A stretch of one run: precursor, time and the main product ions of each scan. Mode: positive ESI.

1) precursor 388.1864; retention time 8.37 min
184.0747  100%; 229.0966  54%; 183.0885  31%; 168.0768  18%;
171.0123  17%; 130.0639  16%; 156.0767  15%; 185.0862  14%;
230.0984  9%; 102.0525  9%

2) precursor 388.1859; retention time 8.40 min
184.0746  100%; 229.0964  48%; 156.0790  23%; 183.0895  17%;
185.0830  15%; 188.0686  12%; 386.1733  11%; 212.0906  9%;
183.1507  9%; 196.0761  9%

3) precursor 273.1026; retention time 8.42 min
185.0695  100%; 167.0605  70%; 191.0848  45%; 273.1009  34%;
186.0746  26%; 192.0876  9%; 202.0868  8%; 213.0645  7%;
140.0477  6%; 229.1364  6%

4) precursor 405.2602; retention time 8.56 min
405.2577  100%; 225.0442  63%; 223.0601  20%; 299.0601  19%;
226.0418  11%; 171.0136  10%; 148.0614  9%; 290.2852  8%;
213.1172  8%; 256.1022  7%

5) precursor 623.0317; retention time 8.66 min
540.0052  100%; 623.0306  96%; 477.9900  39%; 558.0179  35%;
475.9934  24%; 393.9707  22%; 455.9869  21%; 413.9743  17%;
415.9711  15%; 331.9532  14%

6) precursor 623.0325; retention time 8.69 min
623.0319  100%; 540.0058  91%; 477.9890  39%; 558.0162  33%;
393.9697  24%; 475.9937  22%; 455.9861  21%; 413.9785  13%;
541.0083  13%; 415.9728  13%

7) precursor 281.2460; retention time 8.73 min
149.0225  100%; 224.1158  33%; 121.0264  13%; 194.1146  10%;
150.0582  10%; 262.0823  9%; 130.0688  8%; 194.1539  8%;
100.0772  7%; 239.1377  7%

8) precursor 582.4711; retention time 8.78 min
368.3518  100%; 311.2944  36%; 369.3528  27%; 582.4744  14%;
394.3649  9%; 102.0924  8%; 123.1155  7%; 197.1273  5%;
244.1203  5%

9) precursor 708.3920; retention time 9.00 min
244.1291  100%; 184.0732  17%; 366.2053  17%; 245.1338  16%;
230.1135  16%; 169.1324  11%; 147.0773  11%; 321.1479  11%;
392.1562  10%; 229.1533  10%

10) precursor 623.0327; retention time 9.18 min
540.0060  100%; 623.0327  94%; 477.9895  38%; 558.0172  33%;
393.9706  24%; 475.9933  24%; 455.9865  22%; 413.9764  15%;
415.9736  13%; 331.9531  12%

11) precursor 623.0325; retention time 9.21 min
540.0061  100%; 623.0316  89%; 477.9899  45%; 558.0170  32%;
475.9940  24%; 393.9715  23%; 455.9881  21%; 413.9765  16%;
415.9725  15%; 331.9541  13%

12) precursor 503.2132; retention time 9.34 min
229.0975  100%; 184.0748  56%; 183.0921  26%; 230.0992  13%;
185.0792  11%; 130.0630  8%; 199.1075  6%; 255.1495  6%;
257.0899  5%; 156.0835  5%

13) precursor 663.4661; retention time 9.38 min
663.4642  100%; 311.2933  2%; 136.0638  2%; 367.1404  2%;
661.4433  1%; 229.1551  1%; 312.2979  1%; 330.1152  1%;
118.0888  1%; 495.2724  1%

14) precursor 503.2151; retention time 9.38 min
229.0971  100%; 184.0758  41%; 183.0926  26%; 188.0691  12%;
230.1010  10%; 185.0804  10%; 130.0645  7%; 185.1062  6%;
461.2763  5%; 328.1530  5%

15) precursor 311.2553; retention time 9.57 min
311.2558  100%; 309.3260  14%; 264.1714  12%; 268.1621  10%;
222.1432  10%; 294.1101  9%; 166.0484  9%; 214.0886  7%;
264.1146  7%; 222.0903  7%

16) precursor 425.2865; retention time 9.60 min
425.2857  100%; 324.3240  12%; 280.1541  7%; 362.1676  7%;
336.1292  6%; 339.1419  5%; 166.0862  5%; 378.1879  5%;
234.0907  5%; 238.1162  5%

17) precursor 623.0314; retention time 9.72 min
540.0059  100%; 623.0323  92%; 477.9891  41%; 558.0170  34%;
475.9938  24%; 393.9702  22%; 455.9872  19%; 413.9774  15%;
415.9724  15%; 541.0087  12%

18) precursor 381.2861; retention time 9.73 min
336.2299  100%; 381.2841  89%; 291.1686  73%; 234.1086  27%;
225.1589  27%; 292.1737  17%; 112.0745  16%; 180.1048  15%;
263.1001  14%; 236.1290  12%

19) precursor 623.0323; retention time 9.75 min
540.0055  100%; 623.0317  96%; 477.9895  40%; 558.0157  34%;
455.9864  22%; 393.9708  19%; 475.9929  19%; 415.9717  14%;
413.9767  14%; 331.9537  13%

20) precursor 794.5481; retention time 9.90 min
607.3907  100%; 551.3278  92%; 495.2648  83%; 663.4523  62%;
608.3915  35%; 664.4545  34%; 552.3317  31%; 496.2702  21%;
132.1016  19%; 609.3957  10%

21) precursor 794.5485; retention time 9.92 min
607.3896  100%; 551.3270  98%; 663.4536  69%; 495.2653  62%;
608.3934  43%; 552.3311  32%; 664.4564  31%; 132.1015  22%;
496.2675  19%; 439.2046  10%

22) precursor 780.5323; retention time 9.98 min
551.3267  100%; 607.3900  83%; 495.2646  70%; 663.4510  44%;
608.3923  43%; 552.3339  34%; 664.4585  20%; 496.2652  16%;
118.0848  12%; 116.0681  10%

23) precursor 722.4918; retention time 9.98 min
685.4343  100%; 495.2664  92%; 551.3294  85%; 607.3903  70%;
552.3318  36%; 663.4536  32%; 496.2697  30%; 608.3934  22%;
664.4568  16%; 439.2012  15%

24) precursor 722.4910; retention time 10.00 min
685.4346  100%; 551.3290  96%; 495.2660  84%; 607.3906  70%;
552.3325  39%; 663.4523  38%; 496.2681  32%; 608.3931  23%;
439.2022  19%; 664.4562  17%

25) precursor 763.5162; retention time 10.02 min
101.0701  100%; 102.0896  52%; 495.2637  21%; 663.4540  17%;
552.3289  11%; 101.1076  10%; 551.3317  9%; 102.1283  9%;
225.1232  9%; 244.1249  8%

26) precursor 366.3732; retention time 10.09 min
128.1081  100%; 100.0787  91%; 283.1506  85%; 236.0722  80%;
331.3441  64%; 364.1863  63%; 172.0788  56%; 249.0893  56%;
107.0826  53%; 192.0672  52%

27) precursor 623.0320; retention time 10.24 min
540.0063  100%; 623.0315  92%; 477.9900  42%; 558.0168  38%;
475.9938  26%; 393.9702  24%; 455.9875  20%; 413.9752  16%;
415.9724  14%; 541.0098  13%

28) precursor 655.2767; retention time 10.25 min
655.2757  100%; 309.2789  21%; 244.1310  7%; 596.2769  5%;
282.2756  5%; 653.2675  4%; 299.3077  4%; 597.2584  3%;
225.1204  3%; 281.2909  3%

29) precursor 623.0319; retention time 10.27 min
540.0065  100%; 623.0319  91%; 477.9893  33%; 558.0161  29%;
475.9931  22%; 393.9711  21%; 455.9872  19%; 413.9751  13%;
415.9725  13%; 541.0087  12%

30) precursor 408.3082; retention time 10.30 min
250.1770  100%; 266.1707  54%; 178.1199  35%; 206.1486  27%;
192.1326  24%; 171.0127  17%; 164.1033  17%; 150.0891  15%;
221.1730  12%; 108.0398  10%

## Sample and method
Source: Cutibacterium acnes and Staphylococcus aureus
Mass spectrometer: maXis
Strain: KPA171202 and JE2
Medium: BHI broth, anaerobic
Material: culture supernatant
Extract: methanol-water (4:1)
Time: day 10
Treatment: coculture
Data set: C.acnes and S.aureus BHI coculture
